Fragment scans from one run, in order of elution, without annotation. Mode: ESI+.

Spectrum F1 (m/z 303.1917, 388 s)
**intense, over 50%** 182.0932
**moderate, 10 to 50%** 167.0681 / 154.0996 / 173.1302 / 122.0721 / 181.0915 / 183.0947 / 184.0963 / 153.0416 / 111.0800 / 117.0745 / 209.1276 / 162.9972 / 135.0388 / 165.1026
**faint, up to 10%** 185.0739 / 153.0908 / 208.9146 / 149.0573 / 261.0247 / 119.0944 / 123.0799 / 175.1103 / 139.0737 / 245.1301 / 115.0528 / 177.0699 / 132.0583

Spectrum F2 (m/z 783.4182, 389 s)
**intense, over 50%** 781.5184 / 499.3453 / 200.9518 / 359.8735 / 547.1651 / 332.1911 / 464.2684 / 483.2493 / 155.1115 / 438.1457 / 514.2327 / 443.9469 / 725.5377 / 419.2497 / 778.7280 / 560.8099 / 684.9158
**moderate, 10 to 50%** 311.0155 / 488.2672 / 321.1915 / 347.2554 / 325.1735 / 440.8827 / 451.1844 / 544.3245 / 616.8422 / 587.1086 / 266.9741

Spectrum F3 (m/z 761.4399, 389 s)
**intense, over 50%** 409.2469 / 296.1650
**moderate, 10 to 50%** 410.2534 / 268.1695 / 226.9441 / 547.3467 / 338.2251 / 423.2607 / 213.1265 / 715.0583 / 268.1982 / 636.6964 / 208.1269 / 295.1689 / 199.0857 / 447.2152 / 695.3722 / 288.9124 / 537.2943 / 189.1570 / 418.4147 / 546.2996 / 338.2583 / 352.9042 / 436.8885 / 634.4006 / 653.3555 / 297.1596

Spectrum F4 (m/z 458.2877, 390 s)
**intense, over 50%** 458.2838
**moderate, 10 to 50%** 311.2177 / 188.0709
**faint, up to 10%** 440.2721 / 456.2970 / 422.2572 / 441.2779 / 177.1597 / 148.0026 / 440.1645 / 107.0841 / 109.0993 / 428.2463 / 104.1127 / 123.0797 / 257.1420 / 294.2159 / 340.0945 / 256.9027 / 302.8882 / 312.2188 / 398.3239 / 412.2905 / 327.1937 / 395.2040 / 456.2336 / 196.0340 / 230.0761

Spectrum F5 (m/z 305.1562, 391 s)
**intense, over 50%** 305.1576
**moderate, 10 to 50%** 131.0837 / 237.1230 / 183.0999 / 169.1028 / 119.0849 / 143.0852 / 187.1262 / 191.0725
**faint, up to 10%** 290.0999 / 183.1268 / 267.1271 / 135.1165 / 109.0910 / 163.1164 / 184.0733 / 247.1249 / 171.1139 / 129.0744 / 161.0938 / 167.1057 / 133.1003 / 303.1515 / 107.0906 / 171.0233 / 177.1624 / 229.1888 / 117.0723

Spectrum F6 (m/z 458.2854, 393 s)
**intense, over 50%** 429.2247 / 401.2273
**moderate, 10 to 50%** 458.2844 / 230.0751 / 175.1511 / 213.1691 / 369.2056 / 402.2254 / 287.2004 / 223.1726 / 181.1069 / 162.1417 / 287.2321 / 105.0732 / 233.1828 / 237.1227 / 439.3613 / 149.1351 / 232.1082 / 441.3547 / 447.2458 / 123.0619 / 177.1251 / 205.1287 / 312.2192 / 205.0831 / 398.2625 / 98.9846

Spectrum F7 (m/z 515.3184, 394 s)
**intense, over 50%** 515.3216
**moderate, 10 to 50%** 459.2840 / 158.9644 / 173.0749 / 146.9892 / 433.3140 / 185.1385 / 301.1032 / 244.0743 / 415.2104 / 513.3535 / 372.8855 / 230.9272 / 410.2034 / 445.1891 / 104.1088 / 107.0819 / 200.9516 / 286.1269 / 425.2815 / 495.2751 / 399.1937 / 412.1808 / 512.3566 / 497.3190 / 288.9177 / 319.1721 / 460.8652

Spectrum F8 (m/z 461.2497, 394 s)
**intense, over 50%** 429.2230 / 401.2292 / 461.2510
**moderate, 10 to 50%** 369.2025 / 319.2227 / 402.2303 / 370.2093 / 430.2276 / 241.1995 / 242.1941 / 345.2334 / 383.2213
**faint, up to 10%** 232.1357 / 296.9977 / 396.8515 / 151.1087 / 429.3150 / 443.2303 / 95.0882 / 223.0391 / 304.8864 / 387.1820 / 273.2179 / 355.1585 / 262.9281 / 290.1676 / 123.0378 / 123.1128

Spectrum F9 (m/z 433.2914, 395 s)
**intense, over 50%** 433.2922
**moderate, 10 to 50%** 371.2927 / 359.2565
**faint, up to 10%** 431.2932 / 294.2295 / 193.1136 / 121.0634 / 416.2641 / 277.1631 / 133.1145 / 156.0995 / 271.1625 / 316.2430 / 297.2001 / 158.9646 / 289.1244 / 365.1972 / 371.1892 / 145.9633 / 205.0776 / 425.4010 / 143.9410 / 168.0924 / 418.3837 / 342.1896 / 295.0220 / 372.2806 / 311.1946

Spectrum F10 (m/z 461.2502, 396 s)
**intense, over 50%** 401.2283 / 429.2255 / 461.2517
**moderate, 10 to 50%** 369.1976 / 430.2303 / 370.2091 / 317.2185 / 402.2321 / 166.0912 / 315.1972 / 355.3016 / 252.9407 / 109.1011 / 117.0487 / 393.2051 / 205.1235 / 274.1830 / 459.2571 / 115.0549 / 168.0978 / 207.1838 / 247.0908 / 148.1234 / 165.0939 / 258.9198 / 196.1039 / 321.9772 / 177.0858

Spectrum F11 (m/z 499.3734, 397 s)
**intense, over 50%** 499.3767 / 236.1483
**moderate, 10 to 50%** 104.1078 / 184.0705 / 497.3706 / 483.3998 / 105.1120 / 409.2864 / 237.1462 / 162.1115 / 257.2218 / 158.9610 / 428.2339 / 480.8070 / 167.0928 / 254.0208 / 266.2171 / 157.0110 / 371.1701 / 247.1218 / 363.2188 / 481.3658 / 482.3933 / 111.0788 / 171.1092 / 457.3265 / 458.6681 / 236.1922

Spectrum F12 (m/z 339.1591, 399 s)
**intense, over 50%** 135.0807
**moderate, 10 to 50%** 147.0816 / 143.0831 / 183.1118 / 105.0700 / 213.0914 / 136.0847 / 199.1146 / 129.0700 / 245.1232 / 243.1052 / 141.0686 / 175.0722 / 225.1272 / 133.0937 / 134.0725 / 119.0854 / 257.1416 / 142.0726 / 159.0800 / 227.1027 / 240.1539 / 91.0555 / 261.1237 / 145.0285 / 198.0731 / 251.1485 / 253.1140

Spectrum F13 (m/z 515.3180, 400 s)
**intense, over 50%** 515.3189
**moderate, 10 to 50%** 252.1413
**faint, up to 10%** 104.1073 / 454.2950 / 429.2307 / 459.2816 / 356.8818 / 498.3822 / 315.1282 / 158.9669 / 428.2787 / 203.1752 / 252.1020 / 138.1038 / 293.1481 / 134.9831 / 277.0569 / 318.1951 / 473.2563 / 254.1379 / 499.3704 / 457.2607 / 145.0605 / 445.1929 / 173.1325 / 180.0987 / 210.0607 / 357.1751

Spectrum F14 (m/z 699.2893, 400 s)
**intense, over 50%** 361.1405
**moderate, 10 to 50%** 362.1490 / 365.1306 / 643.2208
**faint, up to 10%** 429.2224 / 558.8319 / 177.0933 / 375.2104 / 399.1818 / 526.8322 / 449.1067 / 186.9681 / 288.9163 / 164.9259 / 184.0677 / 267.1203 / 410.1873 / 696.4743 / 263.1248 / 293.1515 / 432.2335 / 265.2111 / 540.2227 / 359.2213 / 430.2208 / 431.1914 / 262.9182 / 359.0695

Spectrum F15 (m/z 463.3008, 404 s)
**intense, over 50%** 319.2234
**moderate, 10 to 50%** 396.2153 / 139.0323 / 320.2263 / 274.1371 / 123.0429 / 219.0614 / 250.1739 / 309.8723 / 401.2312 / 461.2505 / 374.2319 / 402.2288 / 356.2319 / 181.0883 / 119.0464 / 228.0572 / 196.1063 / 317.2105 / 313.2199 / 108.0520 / 126.0671 / 258.0458 / 346.2473 / 184.0678 / 165.0538 / 179.0779 / 217.1161

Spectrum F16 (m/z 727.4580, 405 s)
**intense, over 50%** 727.4569
**moderate, 10 to 50%** 315.1239 / 397.2400 / 360.2699 / 457.1517 / 382.2322 / 459.2322 / 461.2549 / 724.9373 / 418.0931 / 458.9620 / 539.2612 / 554.7654 / 589.4102 / 667.3063 / 477.1002 / 535.3309 / 471.2930 / 643.0596 / 192.1164 / 576.1551 / 293.1482 / 316.1290 / 415.2008 / 461.1988 / 462.2850 / 463.2968 / 559.7028

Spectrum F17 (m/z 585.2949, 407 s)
**intense, over 50%** 315.1361
**moderate, 10 to 50%** 313.1162 / 316.1326 / 583.4100 / 270.3115
**faint, up to 10%** 317.1349 / 583.3103 / 237.1141 / 266.8932 / 134.1016 / 510.2922 / 258.1262 / 295.1592 / 405.3136 / 527.2802 / 467.2543 / 111.0768 / 498.1017 / 221.1472 / 552.3784 / 311.1073 / 328.1488 / 504.3707 / 121.0636 / 216.9206 / 525.3179 / 500.3784 / 511.2638

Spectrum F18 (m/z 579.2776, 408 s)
**intense, over 50%** 327.1281 / 309.1165
**moderate, 10 to 50%** 315.1325 / 310.1223 / 173.0806 / 279.1717 / 274.1204 / 272.1042 / 123.1130 / 375.1033 / 145.0321 / 536.0366 / 467.3446 / 576.7965 / 184.0762 / 446.0830 / 311.1564 / 343.1258 / 460.2642 / 359.2137 / 451.1556 / 335.2821 / 464.9170 / 118.0910 / 304.9893 / 313.1161 / 378.1300 / 473.2444

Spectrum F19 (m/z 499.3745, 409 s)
**intense, over 50%** 499.3764
**moderate, 10 to 50%** 497.3609 / 195.1407
**faint, up to 10%** 93.0731 / 268.0420 / 137.0629 / 109.1014 / 221.1086 / 116.0668 / 267.1012 / 343.8892 / 123.1196 / 224.9187 / 107.9634 / 128.9166 / 168.9322 / 309.1238 / 171.0911 / 401.2409 / 437.3051 / 327.2894 / 329.0613 / 304.1296 / 431.2418 / 147.1222 / 380.2742 / 184.0707 / 137.1305

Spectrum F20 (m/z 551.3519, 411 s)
**intense, over 50%** 551.3557 / 184.0721
**moderate, 10 to 50%** 549.3283 / 111.1080 / 395.3145 / 508.3958 / 518.2977 / 319.1794 / 531.3322 / 447.1898 / 132.9813 / 135.0525 / 291.1548 / 365.1859 / 326.9019
**faint, up to 10%** 363.2527 / 399.0030 / 360.1339 / 185.0693 / 230.9334 / 483.3541 / 506.2996 / 548.2693 / 105.1181 / 205.1203 / 322.1837 / 507.2298 / 301.1206

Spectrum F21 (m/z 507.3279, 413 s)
**intense, over 50%** 507.3305
**moderate, 10 to 50%** 104.1083 / 168.0795 / 294.2090 / 278.1628 / 169.0329 / 139.0809 / 333.1676 / 379.2944 / 325.1269 / 381.1902 / 505.3536 / 210.9964 / 240.0925 / 415.2901 / 478.6709 / 400.1887 / 319.1794 / 329.0826 / 353.2930 / 505.2491 / 234.1717 / 380.2932 / 401.1129 / 184.0617 / 255.9624 / 402.7967 / 469.2488

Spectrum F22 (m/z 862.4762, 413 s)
**intense, over 50%** 862.4811
**moderate, 10 to 50%** 549.2247 / 553.2571 / 420.2364 / 135.0780 / 173.0776 / 333.2403 / 497.2129 / 420.9058 / 633.4064 / 449.1281 / 555.4829 / 306.0725 / 349.2461 / 561.1022 / 590.3093 / 249.1500 / 661.7708 / 708.3475 / 137.0907 / 418.9034 / 362.9153 / 552.9435 / 635.3664 / 218.9268 / 243.9533 / 421.3509 / 595.8102

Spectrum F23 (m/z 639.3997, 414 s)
**intense, over 50%** 639.4067
**moderate, 10 to 50%** 485.3073 / 636.3879 / 622.3914 / 620.4117 / 309.1199 / 407.7249
**faint, up to 10%** 433.2567 / 484.1717 / 135.0018 / 440.2315 / 608.3509 / 342.9118 / 621.3728 / 377.2182 / 283.0153 / 341.2076 / 445.2062 / 302.9195 / 311.1597 / 317.9436 / 483.3022 / 623.3895 / 593.2050 / 595.3105 / 621.4056 / 376.2834 / 547.3095

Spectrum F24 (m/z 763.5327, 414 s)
**intense, over 50%** 763.5331
**moderate, 10 to 50%** 319.1691 / 191.9291 / 300.0824 / 410.9663 / 512.8396 / 274.9413 / 288.9791 / 198.0819 / 315.1181 / 759.5057 / 325.1739 / 413.2004 / 304.8936 / 359.1984
**faint, up to 10%** 205.1291 / 587.2579 / 158.9622 / 302.2340 / 373.2437 / 547.1378 / 402.2301 / 572.2548 / 761.5363 / 471.2719 / 418.8753 / 355.1776 / 447.3083

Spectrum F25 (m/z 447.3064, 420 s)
**intense, over 50%** 447.3079
**moderate, 10 to 50%** 359.2556
**faint, up to 10%** 445.2393 / 429.3051 / 105.0733 / 109.1004 / 157.0981 / 95.0843 / 229.0772 / 132.1175 / 343.1620 / 149.0280 / 198.9649 / 445.2925 / 251.0856 / 391.3006 / 120.0975 / 156.0100 / 359.2998 / 181.0669 / 125.1304 / 321.2164 / 271.2050 / 292.9063 / 403.2880 / 437.2213 / 353.1995 / 291.0564

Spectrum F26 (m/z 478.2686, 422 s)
**intense, over 50%** 442.2958
**moderate, 10 to 50%** 443.2935 / 478.2691
**faint, up to 10%** 167.0700 / 269.1304 / 311.1448 / 176.0776 / 104.1104 / 163.0805 / 176.1146 / 231.1307 / 442.3708 / 444.2947 / 125.0601 / 272.9279 / 318.2480 / 139.0308 / 205.1257 / 209.0693 / 441.1787 / 475.2971 / 191.1546 / 208.1639 / 334.1885 / 375.2105 / 133.0637 / 417.2139 / 129.9895

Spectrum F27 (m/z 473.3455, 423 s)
**intense, over 50%** 473.3450
**moderate, 10 to 50%** 165.1270 / 226.1224 / 150.1034 / 163.1133 / 207.1601 / 200.1451 / 227.1682 / 241.1695 / 258.2276 / 209.0003 / 215.9156 / 413.3044 / 243.1733 / 290.0111 / 141.0520 / 325.1371 / 354.8611 / 121.1026 / 139.0337 / 248.0544 / 311.1413 / 333.2030 / 341.1956 / 321.1766 / 363.2180 / 256.0129 / 471.3441

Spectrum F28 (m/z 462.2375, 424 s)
**intense, over 50%** 462.2382
**moderate, 10 to 50%** 317.2062 / 460.2496 / 177.1646 / 100.1128 / 103.0449 / 163.0788 / 299.1251
**faint, up to 10%** 131.0831 / 222.1301 / 318.2107 / 335.1883 / 160.9678 / 138.0896 / 426.8544 / 179.1027 / 188.0689 / 319.2112 / 215.1384 / 146.0906 / 340.0423 / 257.0520 / 296.1779 / 117.0698 / 171.0099 / 220.0999 / 345.2402 / 307.1627

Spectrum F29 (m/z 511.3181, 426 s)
**intense, over 50%** 409.2332 / 469.2623
**moderate, 10 to 50%** 427.2480 / 104.1073 / 511.3156 / 410.2385 / 339.1966 / 333.2110 / 453.2690 / 168.9603 / 184.0742 / 471.3058 / 236.1509 / 285.2423 / 229.1163 / 375.2065 / 409.4380 / 428.2376 / 171.1091 / 105.0753 / 200.9538 / 305.9087 / 90.9787 / 206.1219 / 194.9375 / 357.2053 / 309.1579 / 185.0789

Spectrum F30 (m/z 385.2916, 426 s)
**intense, over 50%** 385.2900
**moderate, 10 to 50%** 299.1985 / 283.0785 / 219.1358 / 225.1273 / 247.1435 / 176.1465 / 317.2064 / 137.0650 / 159.1125 / 131.0833 / 253.2124 / 181.0668 / 171.0830 / 286.1943 / 230.1251 / 241.1822 / 324.3234 / 360.2472 / 127.0006 / 135.0409 / 300.2164 / 152.0581 / 162.0606 / 119.0811 / 161.1297 / 269.8824 / 161.0741

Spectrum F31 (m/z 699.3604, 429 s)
**intense, over 50%** 399.2176 / 699.3516
**moderate, 10 to 50%** 400.2188 / 313.1776 / 401.2125 / 288.9266 / 159.0185 / 220.9336 / 202.0591 / 427.1304 / 143.0826 / 433.0862 / 547.0484 / 371.2234 / 543.3124 / 107.9672 / 314.1776 / 326.8982 / 133.0914 / 226.9452 / 496.1703 / 697.3815 / 263.1955 / 160.0150 / 360.2622 / 324.1943 / 429.1276 / 394.2428

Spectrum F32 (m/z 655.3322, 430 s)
**intense, over 50%** 655.3356
**moderate, 10 to 50%** 495.1386 / 262.9179 / 225.1449 / 497.1348 / 269.2416 / 384.9093 / 226.9524 / 193.0800 / 353.2065 / 399.2038 / 431.2736 / 515.1438 / 523.1471
**faint, up to 10%** 297.2372 / 334.1958 / 403.2674 / 325.2052 / 382.2277 / 284.0701 / 473.8881 / 556.3077 / 401.1520 / 231.1690 / 382.9160 / 387.2595 / 619.0921 / 528.8617

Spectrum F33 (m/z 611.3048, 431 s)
**intense, over 50%** 611.3107
**faint, up to 10%** 454.8017 / 359.2319 / 200.9484 / 315.2308 / 270.9724 / 347.2517 / 399.2218 / 243.9408 / 487.3397 / 310.1667 / 266.0221 / 340.8544 / 559.3404 / 321.1843 / 392.8927 / 487.2474 / 263.1572 / 277.1796 / 318.2415 / 256.9089 / 322.1802 / 384.8319 / 360.2511 / 177.1093 / 541.2087 / 550.3959 / 589.1832

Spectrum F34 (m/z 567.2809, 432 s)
**intense, over 50%** 567.2820
**faint, up to 10%** 226.9513 / 200.9630 / 358.7265 / 400.7420 / 268.2990 / 125.0591 / 142.9384 / 259.8679 / 196.1536 / 291.0562 / 309.0809 / 184.0730 / 452.3474 / 564.3215 / 479.8382 / 201.1210 / 232.9175 / 279.9030 / 313.1881 / 321.1235 / 524.8744 / 305.1573 / 384.7614 / 448.8495 / 453.1859 / 484.3565 / 281.2164

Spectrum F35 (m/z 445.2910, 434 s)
**intense, over 50%** 301.2130 / 123.0424 / 205.1163 / 139.0348
**moderate, 10 to 50%** 302.2156 / 443.3346 / 245.1856 / 407.3506 / 251.1517 / 301.2569 / 346.2472 / 371.2080 / 107.0826 / 443.4603 / 402.8283 / 408.2669 / 365.1477 / 377.2563 / 329.2376 / 157.9823 / 307.1688 / 443.2911 / 427.3155 / 443.2466 / 380.2851 / 161.0993 / 385.2573 / 426.3534

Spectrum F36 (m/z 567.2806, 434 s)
**intense, over 50%** 567.2838
**moderate, 10 to 50%** 226.9500 / 158.9669 / 228.9596 / 262.1024 / 322.2872 / 233.9432 / 157.1604 / 218.0794 / 177.1304 / 431.1914 / 184.0677 / 415.0748 / 448.2803 / 135.1195 / 508.9926 / 551.3298
**faint, up to 10%** 250.0270 / 453.3318 / 508.3193 / 289.2087 / 231.1208 / 564.3403 / 383.8757 / 453.2858 / 366.8649 / 511.2580 / 547.2206

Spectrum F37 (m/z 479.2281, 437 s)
**intense, over 50%** 479.2298
**moderate, 10 to 50%** 477.3308 / 393.1740 / 348.9012 / 144.0775 / 266.1495 / 419.2671 / 236.9274 / 272.9061 / 463.2625 / 449.3106 / 139.0390 / 477.3798 / 308.3406 / 256.9033 / 318.9883 / 472.9246 / 224.9250 / 316.1653 / 477.3016 / 395.2207
**faint, up to 10%** 341.2119 / 421.2132 / 333.1612 / 439.3600 / 333.1975 / 220.1718 / 230.1182

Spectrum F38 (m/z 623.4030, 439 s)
**intense, over 50%** 623.4094
**moderate, 10 to 50%** 312.1775 / 545.2226 / 605.2440 / 605.3906
**faint, up to 10%** 151.9109 / 259.1327 / 613.9882 / 335.2596 / 392.8652 / 357.2393 / 546.2066 / 470.2784 / 549.9992 / 465.2853 / 158.9595 / 305.1575 / 528.2267 / 109.1013 / 289.1548 / 482.4053 / 359.1528 / 398.2323 / 452.2630 / 529.2426 / 325.1987 / 331.9156 / 355.1772

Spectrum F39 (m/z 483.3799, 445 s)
**intense, over 50%** 483.3825
**faint, up to 10%** 481.4178 / 104.1045 / 481.2765 / 184.0759 / 287.9850 / 348.2128 / 341.2329 / 327.0566 / 230.1538 / 240.0955 / 262.9221 / 373.2316 / 248.1896 / 210.9038 / 220.9396 / 351.1640 / 258.9384 / 232.2144 / 423.2402 / 249.1562 / 460.2248 / 422.3277 / 268.1003 / 301.1379 / 473.3084 / 437.2545 / 480.4009

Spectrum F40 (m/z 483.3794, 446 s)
**intense, over 50%** 483.3800
**faint, up to 10%** 149.1517 / 323.2204 / 262.9259 / 273.0826 / 319.8907 / 419.2087 / 481.2715 / 374.9829 / 481.2402 / 131.0856 / 279.1810 / 291.1887 / 460.3485 / 107.9651 / 355.2220 / 175.1521 / 220.9300 / 258.9031 / 297.1724 / 474.9767 / 138.0945 / 174.1474 / 312.9311 / 463.1196 / 149.0157 / 287.0636 / 463.3123

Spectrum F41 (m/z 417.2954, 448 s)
**intense, over 50%** 417.2929
**moderate, 10 to 50%** 348.2088 / 145.0988 / 237.9231 / 120.0821 / 216.9317 / 299.1241 / 347.1957 / 133.0983 / 358.1611 / 231.1026 / 415.2825 / 199.1416 / 217.0607 / 309.1251 / 210.0086 / 226.1645 / 261.1913 / 399.1418 / 149.0156 / 324.8861 / 259.0599 / 350.1873 / 215.8895
**faint, up to 10%** 347.2216 / 414.4343 / 339.6814

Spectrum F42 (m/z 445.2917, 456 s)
**intense, over 50%** 123.0410
**moderate, 10 to 50%** 139.0357 / 301.2143 / 445.2950 / 303.2284 / 302.2157 / 113.0864 / 301.1479 / 323.2344 / 299.1791 / 209.0809 / 98.9850 / 158.9593 / 267.1591 / 358.2363 / 185.1302 / 303.1751 / 109.0243 / 259.1944 / 226.9523 / 359.2616 / 378.2075 / 124.0484
**faint, up to 10%** 319.1150 / 307.2221 / 379.3307 / 331.2627 / 343.2132

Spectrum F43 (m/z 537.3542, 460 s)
**intense, over 50%** 537.3555
**moderate, 10 to 50%** 477.3355
**faint, up to 10%** 478.3452 / 231.1303 / 232.1448 / 184.0760 / 141.0806 / 289.1345 / 312.8961 / 330.8382 / 158.9595 / 299.1382 / 194.9318 / 200.9523 / 381.2214 / 175.1522 / 336.2260 / 358.2821 / 497.3192 / 292.1762 / 495.2978 / 299.0901 / 369.2324 / 245.2014 / 477.2308 / 479.3286 / 495.1959 / 195.0988

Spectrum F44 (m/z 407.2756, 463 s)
**intense, over 50%** 407.2784
**moderate, 10 to 50%** 295.1450 / 189.1653 / 282.2388 / 316.8513 / 129.0769 / 347.2555 / 405.3410 / 184.1165 / 206.8942 / 169.0458 / 281.1797 / 282.1753 / 311.1945 / 242.2777 / 391.3401 / 370.2235 / 385.0819 / 300.1994
**faint, up to 10%** 149.0252 / 349.2275 / 159.0825 / 313.2236 / 297.0388 / 123.0841 / 246.2028 / 242.9286 / 348.1610

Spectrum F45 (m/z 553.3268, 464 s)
**intense, over 50%** 299.1957
**moderate, 10 to 50%** 300.1994 / 318.1954 / 492.3700 / 97.1034 / 226.1828 / 184.0814 / 163.9460 / 498.1454 / 302.1992 / 417.2391 / 289.1514 / 339.9732 / 217.0874 / 307.2365 / 518.3387 / 158.9746 / 154.0574 / 349.1866 / 550.6389 / 299.7065 / 301.1864 / 311.2578 / 533.2977
**faint, up to 10%** 294.1817 / 367.2122 / 163.0376 / 340.1824

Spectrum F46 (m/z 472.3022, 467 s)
**intense, over 50%** 472.3044 / 412.2811
**moderate, 10 to 50%** 413.2834
**faint, up to 10%** 315.2359 / 266.1846 / 414.2888 / 152.1049 / 203.0734 / 247.2439 / 430.3039 / 200.9491 / 415.2880 / 375.2507 / 378.8510 / 136.0396 / 134.0392 / 191.1826 / 387.2408 / 411.3656 / 403.3003 / 415.0267 / 358.8664 / 195.1434 / 343.7487 / 416.0247 / 423.3102 / 343.2250 / 423.1465

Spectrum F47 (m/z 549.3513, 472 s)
**intense, over 50%** 481.3657
**moderate, 10 to 50%** 482.3703 / 483.3923 / 349.2050
**faint, up to 10%** 184.0733 / 520.3118 / 448.3062 / 394.6504 / 196.1204 / 269.0268 / 466.1988 / 247.8764 / 174.0793 / 411.1812 / 398.2722 / 479.1982 / 534.2497 / 413.1881 / 491.3462 / 347.2000 / 483.8272 / 350.2214 / 486.1238 / 491.2448 / 277.8860 / 485.2685 / 412.1814 / 357.1530

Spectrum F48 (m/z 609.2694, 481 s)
**intense, over 50%** 609.2710
**moderate, 10 to 50%** 591.2540 / 200.9497 / 592.2661 / 531.2354 / 559.2386 / 475.2105 / 607.2504 / 606.8695 / 476.2132 / 606.6424 / 128.9546 / 264.9323 / 588.4387 / 606.3945 / 158.9711 / 349.2121 / 607.3907 / 235.1225 / 346.2914 / 516.2603 / 577.2511
**faint, up to 10%** 542.2919 / 344.9335 / 201.9543 / 476.2523 / 489.2300 / 533.3060

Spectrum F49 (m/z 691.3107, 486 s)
**intense, over 50%** 691.3120
**moderate, 10 to 50%** 482.9136 / 335.2495 / 509.3893 / 267.2186 / 200.9504 / 367.2969 / 627.4516 / 226.9596 / 278.8926 / 285.9359 / 542.4422 / 177.1627 / 336.9340 / 341.2228 / 124.8993 / 373.1749 / 559.1300 / 410.2208 / 417.2401 / 633.2377
**faint, up to 10%** 184.0710 / 268.9463 / 628.4341 / 437.1974 / 688.4689 / 575.1395 / 362.2492

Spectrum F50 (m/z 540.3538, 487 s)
**intense, over 50%** 540.3600
**moderate, 10 to 50%** 498.4973 / 200.9489 / 336.9296 / 313.2111 / 158.9598 / 226.9471 / 229.1982 / 222.1190 / 286.2691 / 483.2722 / 507.4910 / 271.1269 / 418.8839 / 209.0558 / 338.9692 / 467.1770 / 537.2894 / 123.0755 / 338.8666 / 450.1798 / 225.1458 / 404.9572 / 480.5329 / 503.2407 / 207.1093 / 225.1667 / 340.2896

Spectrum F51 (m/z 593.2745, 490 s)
**intense, over 50%** 593.2763
**moderate, 10 to 50%** 533.2458
**faint, up to 10%** 591.2370 / 277.1862 / 523.2141 / 275.1522 / 225.1393 / 445.2057 / 289.1615 / 591.2725 / 391.2100 / 457.3262 / 200.9546 / 351.2349 / 367.0862 / 461.2372 / 243.9377 / 440.1558 / 473.2305 / 520.2251 / 459.2263 / 489.3671 / 376.2274 / 590.2354 / 554.2826 / 313.2023 / 591.5961 / 324.8900

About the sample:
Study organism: Scleractinia
MS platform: maXis
Preparation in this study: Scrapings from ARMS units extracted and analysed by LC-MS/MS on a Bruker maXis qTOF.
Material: ARMS unit scrapings
Setting: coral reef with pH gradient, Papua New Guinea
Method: maXis qTOF LC-MS
Title: Papua New Guinea pH gradient ARMS
